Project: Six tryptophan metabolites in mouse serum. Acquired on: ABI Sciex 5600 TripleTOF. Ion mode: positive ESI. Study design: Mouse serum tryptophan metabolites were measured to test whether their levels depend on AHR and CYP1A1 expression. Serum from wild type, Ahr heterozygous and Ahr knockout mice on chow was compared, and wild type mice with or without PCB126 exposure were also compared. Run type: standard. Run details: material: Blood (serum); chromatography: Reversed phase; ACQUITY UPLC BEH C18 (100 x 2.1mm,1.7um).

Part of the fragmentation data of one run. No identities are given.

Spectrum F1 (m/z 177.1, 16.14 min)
picco 177.1: 37, picco 177.1: 19, picco 149.0: 47, picco 135.9: 100, picco 94.9: 57, picco 59.9: 24

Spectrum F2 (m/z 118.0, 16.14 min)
picco 118.1: 100, picco 99.0: 2, picco 89.9: 2, picco 76.9: 52, picco 72.9: 12, picco 61.9: 18, picco 59.9: 21, picco 59.8: 4, picco 59.1: 25, picco 58.1: 67, picco 55.9: 9

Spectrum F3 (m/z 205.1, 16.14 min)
picco 205.2: 54, picco 205.1: 20, picco 123.1: 100, picco 115.1: 15, picco 77.0: 8, picco 59.9: 7

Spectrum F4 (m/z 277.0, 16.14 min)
picco 277.2: 93, picco 277.2: 14, picco 277.1: 100, picco 277.1: 36, picco 277.1: 73, picco 235.9: 53

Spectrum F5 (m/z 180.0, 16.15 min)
picco 138.0: 100

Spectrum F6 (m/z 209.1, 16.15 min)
picco 209.2: 100, picco 209.1: 75, picco 209.0: 100, picco 121.1: 76

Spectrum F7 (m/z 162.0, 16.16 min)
picco 162.1: 12, picco 162.1: 53, picco 146.1: 47, picco 144.0: 15, picco 130.1: 7, picco 117.1: 10, picco 116.1: 76, picco 100.0: 20, picco 99.0: 12, picco 73.0: 100, picco 72.0: 8, picco 70.1: 21

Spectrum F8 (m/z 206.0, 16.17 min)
picco 206.1: 100

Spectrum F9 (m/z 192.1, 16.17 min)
picco 146.1: 100

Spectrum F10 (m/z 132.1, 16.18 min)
picco 104.0: 22, picco 90.9: 61, picco 73.9: 3, picco 62.9: 100, picco 55.9: 9

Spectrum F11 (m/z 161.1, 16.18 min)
picco 161.1: 54, picco 161.1: 100, picco 146.1: 68, picco 133.1: 8, picco 133.1: 8, picco 130.1: 8, picco 105.1: 40, picco 91.1: 34

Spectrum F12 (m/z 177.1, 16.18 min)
picco 177.1: 68, picco 153.9: 28, picco 149.0: 42, picco 149.0: 42, picco 135.9: 41, picco 135.9: 81, picco 116.1: 49, picco 115.1: 37, picco 99.0: 23, picco 94.9: 100, picco 65.0: 28, picco 59.9: 35

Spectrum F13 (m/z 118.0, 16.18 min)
picco 118.1: 100, picco 118.0: 6, picco 76.9: 25, picco 72.9: 22, picco 71.9: 7, picco 61.9: 24, picco 59.9: 21, picco 59.1: 25, picco 58.1: 82

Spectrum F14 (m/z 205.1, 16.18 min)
picco 159.1: 11, picco 149.0: 16, picco 123.1: 100, picco 95.1: 33, picco 67.1: 21, picco 65.0: 14

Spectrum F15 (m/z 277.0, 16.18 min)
picco 277.2: 25, picco 277.2: 75, picco 277.1: 75, picco 277.1: 100, picco 217.9: 67, picco 173.0: 20

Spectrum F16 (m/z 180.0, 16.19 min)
picco 180.2: 57, picco 180.1: 57, picco 180.1: 100, picco 138.1: 25, picco 108.1: 55

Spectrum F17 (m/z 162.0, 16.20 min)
picco 162.1: 60, picco 162.1: 24, picco 162.1: 33, picco 146.1: 15, picco 144.1: 21, picco 131.1: 10, picco 116.1: 49, picco 100.0: 4, picco 73.0: 100, picco 72.0: 11, picco 70.1: 25, picco 58.9: 16

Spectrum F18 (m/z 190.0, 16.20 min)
picco 190.2: 100, picco 148.9: 44

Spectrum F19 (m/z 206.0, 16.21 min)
picco 206.1: 76, picco 160.1: 100

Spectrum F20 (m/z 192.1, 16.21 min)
picco 192.1: 100, picco 110.0: 9, picco 106.0: 9

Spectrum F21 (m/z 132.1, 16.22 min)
picco 132.0: 7, picco 131.9: 4, picco 104.0: 19, picco 103.9: 10, picco 103.0: 13, picco 90.9: 27, picco 62.9: 100, picco 61.9: 5, picco 55.9: 25

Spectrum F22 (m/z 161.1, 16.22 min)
picco 161.1: 100, picco 146.1: 79, picco 133.1: 17, picco 128.1: 33, picco 91.1: 28, picco 85.0: 45, picco 77.0: 9

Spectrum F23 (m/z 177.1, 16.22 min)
picco 177.2: 12, picco 149.0: 48, picco 135.9: 100, picco 121.0: 15, picco 101.0: 14, picco 94.9: 45, picco 94.9: 25, picco 91.1: 4, picco 77.0: 4, picco 65.0: 7, picco 59.9: 11

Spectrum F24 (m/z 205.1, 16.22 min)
picco 205.2: 22, picco 205.1: 22, picco 187.1: 7, picco 149.0: 6, picco 123.1: 100, picco 115.0: 38

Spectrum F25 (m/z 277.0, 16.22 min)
picco 277.2: 53, picco 277.2: 100, picco 277.2: 32, picco 277.1: 32, picco 277.1: 63, picco 179.1: 34

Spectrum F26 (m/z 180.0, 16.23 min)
picco 180.2: 100

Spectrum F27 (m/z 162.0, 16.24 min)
picco 162.1: 28, picco 162.1: 17, picco 162.1: 36, picco 147.1: 14, picco 146.1: 14, picco 144.1: 27, picco 144.0: 11, picco 131.1: 7, picco 127.0: 7, picco 116.1: 81, picco 88.1: 14, picco 73.0: 100, picco 72.0: 8, picco 70.1: 10, picco 57.9: 9

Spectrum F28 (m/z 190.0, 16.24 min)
picco 190.2: 100, picco 190.1: 100

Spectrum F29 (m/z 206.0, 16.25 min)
picco 160.1: 30, picco 73.0: 100

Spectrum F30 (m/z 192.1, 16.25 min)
picco 150.1: 100, picco 105.1: 94

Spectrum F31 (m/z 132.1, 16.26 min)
picco 104.0: 22, picco 103.0: 13, picco 90.9: 54, picco 63.9: 3, picco 62.9: 15, picco 62.9: 100, picco 55.9: 3

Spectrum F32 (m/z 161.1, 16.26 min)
picco 161.1: 55, picco 146.1: 100, picco 91.1: 14, picco 73.9: 12

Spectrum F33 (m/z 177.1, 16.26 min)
picco 177.1: 25, picco 177.1: 62, picco 149.0: 30, picco 135.9: 14, picco 135.9: 75, picco 121.0: 10, picco 101.0: 31, picco 94.9: 100, picco 65.0: 25, picco 59.9: 24, picco 57.9: 26

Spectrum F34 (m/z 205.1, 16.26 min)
picco 149.0: 93, picco 149.0: 34, picco 123.1: 100

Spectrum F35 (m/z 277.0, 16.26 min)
picco 277.2: 100, picco 277.2: 100, picco 277.2: 17, picco 277.1: 33, picco 277.1: 42, picco 219.1: 44, picco 217.9: 15

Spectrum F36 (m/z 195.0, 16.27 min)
picco 195.1: 36, picco 167.1: 100, picco 165.1: 17, picco 163.1: 8, picco 163.1: 12, picco 149.1: 8, picco 139.0: 15, picco 136.0: 11, picco 121.0: 70, picco 95.1: 34, picco 95.0: 15, picco 93.0: 9, picco 89.1: 24, picco 77.0: 23, picco 77.0: 29, picco 65.0: 31

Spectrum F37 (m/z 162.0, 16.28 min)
picco 162.1: 49, picco 162.1: 25, picco 144.1: 6, picco 132.1: 4, picco 130.1: 4, picco 116.1: 35, picco 116.1: 24, picco 100.0: 3, picco 73.0: 100, picco 70.1: 33, picco 57.9: 16

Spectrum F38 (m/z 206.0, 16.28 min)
picco 206.2: 100

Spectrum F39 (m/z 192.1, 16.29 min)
picco 133.1: 100, picco 119.0: 47, picco 60.0: 67

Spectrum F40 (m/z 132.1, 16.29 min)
picco 132.0: 12, picco 104.0: 40, picco 103.0: 5, picco 90.9: 32, picco 62.9: 100, picco 61.9: 6
